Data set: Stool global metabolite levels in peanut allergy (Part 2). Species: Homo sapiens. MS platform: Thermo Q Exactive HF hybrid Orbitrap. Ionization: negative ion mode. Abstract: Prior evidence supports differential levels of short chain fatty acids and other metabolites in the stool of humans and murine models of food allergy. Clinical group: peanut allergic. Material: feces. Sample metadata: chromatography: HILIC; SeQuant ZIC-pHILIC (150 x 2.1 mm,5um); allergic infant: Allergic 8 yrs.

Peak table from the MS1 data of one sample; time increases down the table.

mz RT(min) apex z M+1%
90.027 13.09 5.8e4 - -
307.151 13.15 1.5e5 1 17
123.901 13.15 4.8e4 - -
71.013 13.15 4.3e4 - -
121.029 13.20 1.1e5 - -
111.019 13.20 7.0e4 - -
154.996 13.20 6.1e4 - -
131.071 13.20 4.5e4 - -
122.967 13.20 4.3e4 - -
262.039 13.20 4.2e4 - -
101.023 13.22 8.3e4 - -
132.650 13.22 5.8e4 - -
133.378 13.22 5.6e4 - -
259.022 13.22 5.3e4 - -
92.021 13.22 5.3e4 - -
89.008 13.22 5.2e4 - -
161.045 13.22 4.3e4 - -
191.001 13.22 4.1e4 - -
166.957 13.24 7.9e4 - -
279.083 13.24 4.6e4 - -
327.083 13.28 6.2e4 - -
129.055 13.30 6.3e4 - -
132.986 13.34 2.2e5 - -
177.040 13.34 7.7e4 - -
103.003 13.34 5.9e4 - -
225.007 13.34 4.6e4 - -
115.039 13.34 4.4e4 - -
105.935 13.34 4.2e4 - -
115.076 13.36 9.5e4 - -
235.046 13.36 4.6e4 - -
259.046 13.36 4.3e4 - -
158.943 13.36 4.3e4 - -
101.023 13.38 9.2e4 - -
301.056 13.38 4.3e4 - -
568.143 13.38 4.3e4 1 24
353.072 13.42 2.6e5 1 13
239.056 13.42 1.7e5 1 13
122.024 13.42 1.4e5 1 7
121.029 13.42 1.3e5 - -
91.039 13.42 5.8e4 - -
171.139 13.42 4.2e4 - -
203.067 13.44 1.6e5 1 7
78.958 13.44 1.3e5 - -
128.035 13.44 4.5e4 - -
239.013 13.44 4.2e4 - -
146.045 13.46 5.2e4 - -
217.035 13.48 2.1e5 1 7
102.055 13.51 5.2e4 - -
111.019 13.53 7.3e4 - -
128.035 13.53 4.6e4 - -
191.019 13.55 1.1e5 - -
300.072 13.59 1.4e5 1 12
185.008 13.59 5.3e4 - -
277.056 13.59 4.2e4 - -
117.019 13.61 7.9e4 - -
223.046 13.65 1.8e5 1 6
295.067 13.65 1.3e5 1 8
172.958 13.65 5.5e4 - -
89.038 13.65 4.7e4 - -
181.014 13.65 4.6e4 - -
230.030 13.67 5.6e4 - -
189.051 13.71 6.7e4 - -
166.054 13.74 7.4e4 - -
356.146 13.74 6.0e4 1 16
90.027 13.74 5.2e4 - -
117.019 13.76 6.8e4 - -
307.151 13.76 4.3e4 1 16
102.055 13.76 4.2e4 - -
171.139 13.78 4.3e4 - -
122.024 13.80 6.5e4 - -
134.960 13.82 4.5e4 - -
229.072 13.84 9.1e4 1 12
122.967 13.84 5.5e4 - -
89.008 13.84 4.6e4 - -
231.087 13.84 4.1e4 - -
80.011 13.87 5.2e4 - -
197.017 13.87 4.9e4 - -
225.007 13.87 4.8e4 - -
102.055 13.87 4.3e4 - -
353.072 13.89 1.3e5 1 14
247.046 13.89 8.8e4 - -
247.082 13.89 5.6e4 1 6
74.024 13.89 4.7e4 - -
111.019 13.93 6.5e4 - -
91.039 13.95 6.2e4 - -
259.022 13.98 1.1e5 1 7
199.969 13.98 5.8e4 - -
129.055 14.00 4.9e4 1 11
89.038 14.02 4.7e4 - -
114.055 14.04 7.5e4 - -
275.089 14.04 6.5e4 1 11
101.060 14.08 1.9e5 - -
93.000 14.08 4.2e4 - -
122.024 14.11 4.8e4 - -
166.957 14.20 1.1e5 - -
158.944 14.22 5.4e4 - -
185.045 14.22 4.6e4 - -
121.029 14.24 1.3e5 - -
101.023 14.24 7.6e4 - -
341.109 14.28 7.4e4 1 14
